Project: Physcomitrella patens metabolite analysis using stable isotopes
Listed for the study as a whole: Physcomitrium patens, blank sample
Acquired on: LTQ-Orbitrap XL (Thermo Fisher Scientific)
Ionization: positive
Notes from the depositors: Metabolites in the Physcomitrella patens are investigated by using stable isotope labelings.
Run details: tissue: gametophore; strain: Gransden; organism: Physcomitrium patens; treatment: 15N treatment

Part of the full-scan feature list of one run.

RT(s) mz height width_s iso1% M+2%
1402 1124.235 1.7e5 15 - -
1402 1212.664 1.4e5 11 - -
1402 1212.464 1.4e5 9 - -
1402 1114.663 1.4e5 14 - -
1402 1124.036 1.4e5 7 - -
1404 433.171 8.6e5 9 21 -
1404 450.197 8.4e5 9 20 -
1404 621.256 4.5e5 10 30 -
1404 397.149 3.0e5 9 - -
1404 143.118 2.9e5 9 - -
1404 576.302 2.8e5 9 18 -
1404 349.186 2.4e5 50 - -
1404 624.247 2.0e5 9 - -
1404 385.199 2.0e5 12 - -
1406 1112.024 5.2e5 6 - -
1406 127.112 2.9e5 10 - -
1406 1110.825 2.1e5 9 - -
1406 1110.626 1.5e5 11 - -
1406 657.234 1.4e5 10 - -
1407 1111.624 8.1e5 8 17 -
1407 1111.824 6.8e5 8 - -
1407 1111.424 6.4e5 11 43 -
1407 1112.224 5.4e5 6 - -
1407 1111.224 4.4e5 11 - -
1407 1111.024 2.9e5 9 - -
1407 1031.429 1.8e5 6 - -
1407 1110.227 1.6e5 6 - -
1407 1071.424 1.5e5 8 65 -
1409 235.180 5.6e5 17 - -
1409 455.191 4.7e5 9 - -
1409 492.317 4.4e5 8 - -
1409 319.635 3.7e5 9 - -
1409 617.261 3.0e5 7 35 -
1409 1277.513 2.7e5 7 57 -
1409 621.247 2.4e5 7 - -
1409 159.815 1.9e5 9 - -
1409 1113.471 1.9e5 9 - -
1409 640.238 1.8e5 7 - -
1409 1112.456 1.6e5 6 - -
1409 1033.444 1.4e5 10 60 -
1410 457.207 9.1e5 9 24 -
1410 1273.524 3.4e5 7 67 -
1410 727.288 3.2e5 9 55 -
1410 639.240 3.1e5 12 37 91
1410 1043.472 3.0e5 7 55 -
1410 1047.460 3.0e5 9 60 -
1410 1109.483 2.0e5 6 41 -
1410 639.297 1.7e5 11 - -
1410 1269.536 1.5e5 6 54 -
1410 158.818 1.5e5 7 - -
1410 639.207 1.4e5 7 - -
1412 326.137 1.8e5 9 - -
1413 182.185 5.4e5 4 - -
1413 182.194 5.1e5 6 - -
1413 182.186 5.0e5 8 - -
1413 182.196 4.4e5 9 - -
1413 182.179 1.7e5 8 - -
1413 182.182 1.7e5 9 - -
1413 182.200 1.5e5 8 - -
1413 182.201 1.4e5 6 - -
1415 441.197 6.7e5 8 17 -
1415 426.369 6.6e5 8 24 -
1415 423.186 2.1e5 14 27 -
1416 405.176 6.1e5 21 22 -
1416 440.213 3.8e5 23 - -
1416 381.184 2.1e5 8 - -
1416 182.198 1.8e5 8 - -
1416 182.197 1.6e5 11 - -
1418 431.155 4.8e5 19 20 -
1419 354.176 6.5e5 10 15 -
1419 535.275 6.2e5 8 28 -
1419 466.192 4.7e5 10 24 -
1419 449.165 3.5e5 8 23 -
1419 319.139 3.4e5 8 - -
1419 301.128 1.4e5 10 - -
1419 127.039 1.4e5 15 - -
1421 475.218 6.2e5 8 26 -
1421 553.286 4.2e5 10 30 -
1421 492.244 3.4e5 10 27 -
1422 323.206 2.3e5 7 - -
1422 551.174 2.1e5 8 - -
1422 267.144 1.7e5 8 - -
1422 343.201 1.5e5 7 - -
1424 455.191 1.0e6 10 23 -
1424 179.143 6.7e5 8 14 -
1424 437.181 6.4e5 7 19 -
1424 518.260 4.0e5 8 17 -
1424 962.423 2.8e5 7 41 -
1424 945.397 2.5e5 8 - -
1424 549.231 2.1e5 10 28 -
1424 532.239 1.8e5 8 - -
1424 315.159 1.5e5 8 - -
1424 568.148 1.4e5 10 - -
1424 189.127 1.4e5 10 - -
1426 1107.466 8.9e5 10 69 18
1426 881.402 6.1e5 8 47 -
1426 1110.457 3.0e5 10 - -
1426 644.328 2.0e5 8 36 -
1428 107.070 6.1e5 10 - -
1428 217.191 4.5e5 18 15 -
